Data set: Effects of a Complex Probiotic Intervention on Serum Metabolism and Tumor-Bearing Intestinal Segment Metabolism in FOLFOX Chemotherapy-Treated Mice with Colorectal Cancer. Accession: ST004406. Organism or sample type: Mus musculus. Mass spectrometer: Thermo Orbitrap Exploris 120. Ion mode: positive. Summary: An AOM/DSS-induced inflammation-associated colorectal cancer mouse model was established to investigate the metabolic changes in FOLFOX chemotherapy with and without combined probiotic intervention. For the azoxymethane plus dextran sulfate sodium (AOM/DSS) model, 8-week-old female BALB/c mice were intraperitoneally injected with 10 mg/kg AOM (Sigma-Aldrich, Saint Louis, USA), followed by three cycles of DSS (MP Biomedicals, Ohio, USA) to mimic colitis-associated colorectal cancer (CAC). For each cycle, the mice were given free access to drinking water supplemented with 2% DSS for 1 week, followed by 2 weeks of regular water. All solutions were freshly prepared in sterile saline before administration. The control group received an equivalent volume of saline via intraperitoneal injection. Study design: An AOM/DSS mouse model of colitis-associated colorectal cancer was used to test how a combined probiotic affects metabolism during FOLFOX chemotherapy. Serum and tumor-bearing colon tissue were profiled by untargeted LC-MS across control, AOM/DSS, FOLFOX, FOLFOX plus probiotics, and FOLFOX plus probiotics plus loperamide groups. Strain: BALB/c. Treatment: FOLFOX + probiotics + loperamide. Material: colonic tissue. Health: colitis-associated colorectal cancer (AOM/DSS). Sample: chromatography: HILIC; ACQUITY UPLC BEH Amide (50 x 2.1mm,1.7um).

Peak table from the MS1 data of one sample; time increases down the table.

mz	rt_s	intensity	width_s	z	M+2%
592.433	109	2.5e6	3	1	-
902.573	109	2.1e6	3	1	-
542.322	109	2.0e6	4	1	-
602.417	109	1.7e6	3	1	-
558.295	109	1.3e6	3	-	-
627.534	109	9.6e5	3	1	-
985.659	109	8.9e5	3	1	-
983.645	109	8.5e5	3	-	-
909.544	109	7.3e5	4	1	-
266.053	109	6.5e5	4	-	-
887.562	109	6.3e5	3	1	-
103.131	109	6.0e5	9	-	-
925.517	109	5.6e5	3	-	-
632.401	109	4.9e5	3	-	-
508.278	109	4.7e5	3	-	-
524.250	109	4.5e5	3	-	-
250.079	109	4.4e5	4	-	-
548.276	109	4.0e5	3	-	-
546.305	109	4.0e5	4	-	-
70.065	109	3.8e5	8	-	-
749.445	109	3.3e5	6	-	-
647.513	109	3.2e5	3	-	-
625.519	109	3.1e5	3	-	-
565.253	109	2.9e5	3	-	-
907.530	109	2.6e5	3	-	-
549.279	109	2.6e5	3	-	-
126.102	109	2.6e5	32	-	-
148.039	109	2.3e5	33	-	-
89.107	109	2.1e5	31	-	-
478.328	109	2.5e6	4	1	-
566.417	109	1.6e6	3	1	-
598.386	109	7.7e5	4	1	-
616.373	109	7.1e5	4	-	-
900.555	109	6.3e5	3	-	-
979.604	109	5.8e5	3	-	-
540.248	109	4.3e5	3	-	-
339.140	109	4.3e5	4	-	-
200.996	109	3.9e5	27	-	-
981.624	109	3.4e5	3	-	-
100.039	109	3.1e5	8	-	-
803.662	109	3.1e5	3	-	-
89.034	109	2.6e5	15	-	-
474.295	109	2.2e5	3	-	-
184.078	109	2.0e5	3	-	-
155.118	109	1.9e5	24	-	-
146.165	109	1.8e5	20	-	-
125.107	109	1.7e5	31	-	-
876.554	110	1.6e6	3	1	-
504.308	110	1.4e6	4	1	-
596.370	110	7.0e5	3	-	-
130.159	110	4.3e5	55	-	-
747.601	110	4.3e5	3	-	-
535.298	110	4.1e5	3	-	-
554.253	110	3.7e5	4	-	-
498.289	110	3.2e5	3	-	-
932.618	110	2.1e5	3	-	-
220.108	110	1.9e5	5	-	-
592.469	110	2.5e6	3	1	23
564.401	110	2.4e6	4	1	-
450.297	110	1.3e6	3	1	-
498.414	110	9.8e5	4	1	-
484.279	110	6.9e5	3	-	-
745.586	110	6.0e5	4	-	-
500.253	110	4.8e5	3	-	-
532.279	110	4.6e5	3	-	-
498.236	110	3.1e5	3	-	-
911.556	110	2.0e5	3	-	-
169.060	110	1.9e5	33	-	-
836.542	111	2.6e6	4	1	26
987.676	111	1.9e6	3	1	-
251.102	111	1.4e6	3	-	-
566.452	111	1.4e6	3	-	-
560.368	111	1.3e6	3	-	-
840.575	111	5.5e5	3	-	-
834.525	111	5.4e5	3	-	-
175.022	111	4.5e5	3	-	-
86.096	111	3.9e5	30	-	-
159.168	111	2.7e5	14	-	-
717.554	112	2.4e6	3	1	-
492.367	112	1.9e6	3	1	-
878.572	112	1.9e6	3	1	-
880.588	112	1.7e6	3	-	-
586.328	112	1.5e6	3	-	-
751.463	112	9.0e5	3	-	-
602.350	112	8.2e5	3	-	-
152.070	112	2.8e5	5	-	-
263.096	112	1.9e5	10	-	-
1069.715	113	2.4e6	3	1	-
424.282	113	2.2e6	3	-	-
472.399	113	2.1e6	3	1	-
564.439	113	2.0e6	3	1	-
535.353	113	2.0e6	3	-	-
959.644	113	1.5e6	3	1	-
788.545	113	1.3e6	4	-	-
1067.700	113	1.3e6	3	-	-
1059.727	113	1.1e6	3	-	-
131.094	113	8.4e5	3	-	-
558.355	113	8.4e5	3	-	-
490.351	113	6.3e5	3	-	-
580.408	113	2.8e6	3	1	-
534.354	113	2.7e6	3	-	-
464.336	113	2.1e6	3	-	-
790.557	113	1.5e6	3	-	-
130.590	113	6.4e5	3	-	-
116.107	113	4.4e5	5	-	-
466.352	114	2.6e6	3	-	-
538.424	114	1.8e6	3	-	-
410.265	114	1.8e6	3	-	-
532.338	114	1.7e6	3	-	-
548.314	114	9.2e5	4	-	-
452.278	114	9.2e5	3	-	-
706.380	114	6.7e5	4	-	-
166.086	114	3.4e5	3	-	-
542.320	115	2.8e6	3	-	-
558.296	115	2.0e6	3	-	-
776.418	115	1.8e6	3	-	-
353.231	115	1.7e6	5	1	-
536.408	115	1.6e6	3	-	-
237.123	115	1.2e6	3	-	-
1003.665	115	2.8e6	3	-	-
764.421	115	2.6e6	2	-	-
1002.654	115	2.4e6	2	-	-
1005.684	115	1.9e6	3	-	-
786.402	115	1.8e6	3	-	-
1001.651	116	1.8e6	3	-	-
124.086	116	1.6e6	3	-	-
574.316	116	1.1e6	3	-	-
124.337	116	5.2e5	3	-	-
335.221	116	2.4e5	5	-	-
973.624	116	2.2e6	3	-	-
520.281	116	1.8e6	3	-	-
530.358	116	1.6e6	3	-	-
546.330	116	1.2e6	3	-	-
772.383	116	1.0e6	3	-	-
302.207	116	3.9e5	3	-	-
518.266	117	2.5e6	3	-	-
267.133	117	1.6e6	4	-	-
492.309	117	1.4e6	3	-	-
138.043	117	1.4e6	7	-	-
560.153	117	1.4e6	7	-	-
770.370	117	1.1e6	2	-	-
271.093	117	8.0e5	7	-	-
295.164	117	3.8e5	4	-	-
397.183	117	3.2e5	2	-	-
933.590	118	1.9e6	2	1	53
285.082	118	1.8e6	4	1	-
108.055	118	1.7e6	3	-	-
170.117	118	1.4e6	3	-	-
188.128	118	1.1e6	4	-	-
949.621	118	1.0e6	2	-	-
485.235	118	1.0e6	3	-	-
377.145	118	9.0e5	3	-	-
746.373	118	8.9e5	3	-	-
138.054	118	8.4e5	3	-	-
153.040	118	8.0e5	4	-	-
137.052	118	7.2e5	6	-	-
327.141	118	6.6e5	10	-	-
500.274	118	6.0e5	2	-	-
395.290	118	3.8e5	3	-	-
297.124	118	2.9e5	3	-	-
211.039	118	2.2e5	5	-	-
785.587	118	2.1e5	4	-	-
762.592	118	2.1e5	4	-	-
135.003	118	2.0e5	7	-	-
436.281	118	1.4e6	3	-	-
120.102	118	1.3e6	7	-	-
744.355	118	1.0e6	2	-	-
332.096	118	9.2e5	8	-	-
171.149	118	8.9e5	77	-	-
171.055	118	7.9e5	9	-	-
313.273	118	6.6e5	2	-	-
540.365	118	5.7e5	3	-	-
129.102	118	5.7e5	15	-	-
379.295	118	4.8e5	3	-	-
210.110	118	4.5e5	5	-	-
313.098	118	3.4e5	3	-	-
734.568	118	3.1e5	4	-	-
808.583	118	2.6e5	3	-	-
760.328	118	2.6e5	3	-	-
285.071	118	2.4e5	3	-	-
357.188	118	1.9e5	8	-	-
165.102	118	1.8e5	31	-	-
86.060	118	1.7e5	15	-	-
124.039	119	1.4e6	3	-	-
720.357	119	1.2e6	3	-	-
734.409	119	1.0e6	3	-	-
294.090	119	4.8e5	5	-	-
502.325	119	4.7e5	3	-	-
297.144	119	3.2e5	3	-	-
323.038	119	2.6e5	5	-	-
514.231	119	2.6e5	3	-	-
175.050	119	2.1e5	16	-	-
412.305	120	2.3e6	3	-	-
474.259	120	1.8e6	3	-	-
488.310	120	1.5e6	3	-	-
402.321	120	1.2e6	3	1	-
490.232	120	1.1e6	3	-	-
380.131	120	1.0e6	8	-	-
288.217	120	8.1e5	3	-	-
504.284	120	6.7e5	3	-	-
382.146	120	4.0e5	12	-	-
113.071	120	3.6e5	22	-	-
342.238	120	2.4e5	5	-	-
302.063	120	2.1e5	7	-	-
357.117	120	1.8e5	3	-	-
381.126	120	1.8e5	7	-	-
314.145	120	1.1e6	10	1	-
128.143	120	9.3e5	24	-	-
289.150	120	5.3e5	3	-	-
162.066	120	4.2e5	20	-	-
268.104	120	3.8e5	15	-	-
404.142	120	3.1e5	9	-	-
212.054	120	3.1e5	3	-	-
402.205	120	2.9e5	3	-	-
100.039	120	2.4e5	22	-	-
162.078	120	1.9e5	12	-	-
174.112	120	1.7e5	6	-	-
351.078	120	1.7e5	9	-	-
189.065	120	1.6e5	20	-	-
108.055	121	2.4e6	7	-	-
83.060	121	2.4e6	11	1	-
462.295	121	1.3e6	3	-	-
127.098	121	1.0e6	7	-	-
426.261	121	9.5e5	2	-	-
196.080	121	8.1e5	4	-	-
110.071	121	3.9e5	23	-	-
174.098	121	3.1e5	3	-	-
81.045	121	2.3e5	22	-	-
169.060	121	2.0e5	16	-	-
386.290	122	2.8e6	4	1	-
70.029	122	9.9e5	20	-	-
329.025	122	2.2e5	9	-	-
411.057	122	2.2e5	8	-	-
208.118	122	1.8e5	3	-	-
384.274	122	1.6e6	3	1	-
198.062	122	1.3e6	4	-	-
286.201	122	6.6e5	3	-	-
376.047	122	4.9e5	9	-	-
332.218	122	3.8e5	7	-	-
186.112	122	3.6e5	4	-	-
104.992	122	2.7e5	6	-	-
313.052	122	2.4e5	10	-	-
426.298	122	2.3e5	3	-	-
407.995	122	1.6e5	7	-	-
392.021	123	6.0e5	9	1	-
172.083	123	3.9e5	5	-	-
102.102	123	2.8e5	3	-	-
393.224	123	2.2e5	10	-	-
136.062	124	2.1e6	6	-	-
258.108	124	6.3e5	4	-	-
199.001	124	3.7e5	9	-	-
562.348	124	2.7e5	3	-	-
540.366	124	2.7e6	3	1	-
97.076	124	6.7e5	73	-	-
166.086	124	5.8e5	7	-	-
184.144	124	3.2e5	15	-	-
385.343	124	3.1e5	3	-	-
178.071	124	2.7e5	33	-	-
164.082	124	2.3e5	22	-	-
274.201	125	2.0e6	3	1	-
288.192	125	1.0e6	3	-	-
107.049	125	7.6e5	21	-	-
177.066	125	7.6e5	18	-	-
383.327	125	6.0e5	3	-	-
113.046	125	4.1e5	12	-	-
344.243	125	3.3e5	3	-	-
235.066	125	2.4e5	5	1	-
134.032	125	1.6e5	10	-	-
87.055	126	4.8e5	20	-	-
316.309	126	4.5e5	2	-	-
273.048	126	3.9e5	4	-	-
257.074	126	2.8e5	4	-	-
109.059	126	1.6e5	16	-	-
457.204	126	1.6e5	3	-	-
112.050	126	2.7e6	11	-	-
512.334	126	2.5e6	3	1	-
152.057	126	2.4e6	4	1	-
358.259	126	2.4e6	3	1	-
281.149	126	7.9e5	3	1	-
174.038	126	5.1e5	3	-	-
120.055	126	4.2e5	22	-	-
190.012	126	3.4e5	4	-	-
426.321	126	3.4e5	3	-	-
332.070	126	1.7e5	3	-	-
335.222	126	1.6e5	6	-	-
166.073	126	1.6e5	3	-	-
293.059	127	2.7e6	4	1	4
127.098	127	1.6e6	3	-	-
267.134	127	1.5e6	3	-	-
163.050	127	1.3e6	31	1	-
331.015	127	6.6e5	3	-	-
315.041	127	5.3e5	4	1	-
129.066	127	4.2e5	23	-	-
97.039	127	4.0e5	18	-	-
163.072	127	3.2e5	20	-	-
216.113	127	3.0e5	3	-	-
381.311	127	2.9e5	3	-	-
162.055	127	2.3e5	6	-	-
123.055	127	2.2e5	22	-	-
146.092	127	2.2e5	8	-	-
168.065	127	2.2e5	19	-	-
298.114	127	2.2e5	3	-	-
135.092	127	2.1e5	11	-	-
498.319	128	6.1e5	3	-	-
123.941	128	5.2e5	10	-	-
148.039	128	4.5e5	22	-	-
125.071	128	2.3e5	22	-	-
261.126	128	2.1e5	3	-	-
306.091	128	2.0e5	4	-	-
128.082	129	4.4e5	25	-	-
194.154	129	3.1e5	3	-	-
88.076	129	2.6e5	22	-	-
208.918	129	1.9e5	8	-	-
118.122	129	1.6e5	6	-	-
379.295	129	8.8e5	3	-	-
165.066	129	8.6e5	31	-	-
107.967	129	6.5e5	10	-	-
272.185	129	4.4e5	5	-	-
139.914	129	3.6e5	10	-	-
149.071	129	3.5e5	31	-	-
340.136	129	2.3e5	3	-	-
150.055	129	1.8e5	22	-	-
224.892	129	1.6e5	8	-	-
291.097	130	2.2e6	3	1	-
126.102	130	2.6e5	25	-	-
74.060	130	2.4e5	35	-	-
131.081	130	2.2e5	22	-	-
115.086	130	1.6e5	22	-	-
330.227	131	6.5e5	3	-	-
470.288	131	1.8e5	3	-	-
360.228	131	1.8e5	3	-	-
233.149	131	1.3e6	3	-	-
152.070	131	7.2e5	5	-	-
237.123	131	4.3e5	3	-	-
277.154	131	3.5e5	5	-	-
120.080	131	3.5e5	5	-	-
101.107	131	3.1e5	22	-	-
290.059	131	1.9e5	9	-	-
288.099	131	1.7e5	3	-	-
230.138	131	1.7e5	16	-	-
512.173	132	2.1e6	4	1	7
253.118	132	2.0e6	3	1	-
525.134	132	1.3e6	3	1	-
202.097	132	9.7e5	3	1	-
367.026	132	9.5e5	5	1	11
185.071	132	7.5e5	3	-	-
351.052	132	7.5e5	5	-	-
326.083	132	6.4e5	3	-	-
150.077	132	5.4e5	5	-	-
534.155	132	4.8e5	4	1	-
342.061	132	4.4e5	4	-	-
245.090	132	4.0e5	5	-	-
594.139	132	3.2e5	3	-	-
531.186	132	2.9e5	3	-	-
610.113	132	2.7e5	3	-	-
302.145	132	2.6e5	3	-	-
113.048	132	2.6e5	3	-	-
591.152	132	2.5e5	3	-	-
383.000	132	2.3e5	4	-	-
329.058	132	2.2e5	5	-	-
345.035	132	2.2e5	5	-	-
467.978	132	1.8e5	4	-	-
550.128	132	1.7e5	3	-	-
329.181	132	1.7e5	8	-	-
386.062	132	1.6e5	3	-	-
190.144	133	1.1e6	4	-	-
357.152	133	1.0e6	5	1	-
402.285	133	3.5e5	3	-	-
348.066	133	2.6e5	5	-	-
452.005	133	2.5e5	5	-	-
180.102	133	2.1e5	17	-	-
361.118	133	1.8e5	3	-	-
83.060	133	2.3e6	23	-	-
179.118	133	2.2e5	32	-	-
144.065	133	1.9e5	7	-	-
263.139	134	2.1e6	4	1	-
88.087	134	1.4e6	3	-	-
161.071	134	8.1e5	22	-	-
112.054	134	3.3e5	5	-	-
295.115	134	3.0e5	17	-	-
205.982	134	2.8e5	8	-	-
102.066	135	2.6e6	12	1	-
122.081	135	8.0e5	22	-	-
248.103	135	4.2e5	3	-	-
144.138	135	3.7e5	29	-	-
141.138	135	3.3e5	24	-	-
190.008	135	2.4e5	7	-	-
100.112	135	2.3e5	19	-	-
165.025	135	2.1e5	3	-	-
315.109	135	1.7e5	16	-	-
258.170	135	2.2e6	3	1	-
99.091	135	1.0e6	4	-	-
221.095	135	3.4e5	4	-	-
342.250	135	2.7e5	5	-	-
112.058	135	2.1e5	7	-	-
207.112	135	2.0e5	3	-	-
174.066	135	1.9e5	17	-	-
117.066	135	1.6e5	29	-	-
102.091	136	1.4e6	19	1	-
129.102	136	8.6e5	4	-	-
